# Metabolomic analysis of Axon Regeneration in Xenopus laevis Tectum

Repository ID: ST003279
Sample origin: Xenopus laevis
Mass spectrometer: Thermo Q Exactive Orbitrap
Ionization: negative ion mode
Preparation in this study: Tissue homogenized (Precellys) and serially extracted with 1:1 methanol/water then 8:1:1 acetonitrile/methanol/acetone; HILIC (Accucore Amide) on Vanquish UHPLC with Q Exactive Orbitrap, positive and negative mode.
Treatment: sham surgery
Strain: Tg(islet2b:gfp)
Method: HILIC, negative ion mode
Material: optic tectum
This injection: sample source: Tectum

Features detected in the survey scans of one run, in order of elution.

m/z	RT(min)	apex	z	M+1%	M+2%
159.066	4.22	5.2e4	-	-	-
236.096	4.29	1.6e5	-	-	-
179.841	4.29	1.4e5	-	-	-
223.849	4.29	1.3e5	-	-	-
172.081	4.29	1.1e5	-	-	-
177.844	4.29	1.1e5	-	-	-
159.844	4.29	9.8e4	-	-	-
115.039	4.37	3.6e4	-	-	-
568.269	4.39	1.4e5	-	-	-
91.014	4.39	1.4e5	-	-	-
158.978	4.39	7.9e4	-	-	-
203.947	4.39	4.9e4	-	-	-
148.006	4.41	1.7e5	-	-	-
212.979	4.41	1.7e5	-	-	-
163.846	4.41	1.3e5	-	-	-
157.862	4.41	1.3e5	-	-	-
87.731	4.41	1.2e5	-	-	-
257.053	4.41	1.0e5	-	-	-
219.090	4.41	9.8e4	-	-	-
138.012	4.41	9.4e4	-	-	-
421.227	4.41	9.0e4	-	-	-
253.827	4.41	8.4e4	-	-	-
256.822	4.41	7.9e4	-	-	-
209.061	4.41	7.7e4	-	-	-
179.840	4.41	7.0e4	-	-	-
196.107	4.41	4.7e4	-	-	-
244.985	4.43	1.0e5	-	-	-
186.071	4.44	1.3e5	-	-	-
165.000	4.44	1.3e5	-	-	-
107.993	4.44	1.2e5	-	-	-
174.045	4.44	1.1e5	-	-	-
116.034	4.44	1.0e5	-	-	-
383.157	4.44	9.6e4	-	-	-
176.042	4.44	7.5e4	-	-	-
117.055	4.44	6.8e4	-	-	-
70.631	4.44	3.8e4	-	-	-
789.557	4.46	1.3e5	-	-	-
134.046	4.46	1.1e5	-	-	-
87.727	4.46	8.5e4	-	-	-
156.056	4.48	1.5e5	-	-	-
201.122	4.48	1.5e5	-	-	-
307.961	4.48	1.2e5	-	-	-
501.721	4.48	1.1e5	-	-	-
93.009	4.48	1.0e5	-	-	-
228.994	4.48	8.9e4	-	-	-
192.928	4.51	1.6e5	-	-	-
192.051	4.51	1.2e5	-	-	-
128.932	4.51	1.0e5	-	-	-
113.988	4.53	1.7e5	-	-	-
179.902	4.53	1.3e5	-	-	-
119.034	4.53	1.2e5	-	-	-
87.729	4.53	1.1e5	-	-	-
191.928	4.53	9.6e4	-	-	-
386.075	4.53	7.0e4	-	-	-
495.730	4.53	6.6e4	-	-	-
635.404	4.53	5.8e4	-	-	-
130.050	4.55	1.3e5	-	-	-
87.729	4.55	9.6e4	-	-	-
159.066	4.55	9.6e4	-	-	-
137.091	4.55	5.4e4	-	-	-
138.019	4.55	4.2e4	-	-	-
117.018	4.57	1.7e5	-	-	-
91.095	4.57	1.3e5	-	-	-
68.994	4.57	1.2e5	-	-	-
115.039	4.57	8.1e4	-	-	-
789.573	4.57	7.5e4	-	-	-
789.553	4.58	1.2e5	-	-	-
91.052	4.58	1.1e5	-	-	-
121.028	4.60	8.7e4	-	-	-
187.107	4.62	1.3e5	-	-	-
150.066	4.62	9.5e4	-	-	-
179.841	4.62	9.1e4	-	-	-
161.071	4.62	5.9e4	-	-	-
151.025	4.62	5.2e4	-	-	-
131.034	4.64	1.1e5	-	-	-
144.991	4.64	1.1e5	-	-	-
203.947	4.64	8.0e4	-	-	-
181.081	4.64	5.5e4	-	-	-
293.176	4.64	5.3e4	-	-	-
177.844	4.65	1.6e5	-	-	-
249.942	4.65	1.6e5	-	-	-
223.798	4.65	1.5e5	-	-	-
497.727	4.65	1.4e5	-	-	-
182.896	4.65	1.3e5	-	-	-
195.806	4.65	1.3e5	-	-	-
135.970	4.65	1.1e5	-	-	-
157.871	4.65	9.8e4	-	-	-
258.819	4.65	9.8e4	-	-	-
299.866	4.65	9.8e4	-	-	-
148.007	4.65	9.7e4	-	-	-
157.871	4.65	9.6e4	-	-	-
305.963	4.65	9.3e4	-	-	-
202.802	4.65	8.1e4	-	-	-
173.094	4.65	7.9e4	-	-	-
194.924	4.65	7.5e4	-	-	-
445.676	4.65	6.9e4	-	-	-
261.813	4.65	4.5e4	-	-	-
71.013	4.65	4.3e4	-	-	-
128.017	4.67	9.4e4	-	-	-
91.491	4.69	1.2e5	-	-	-
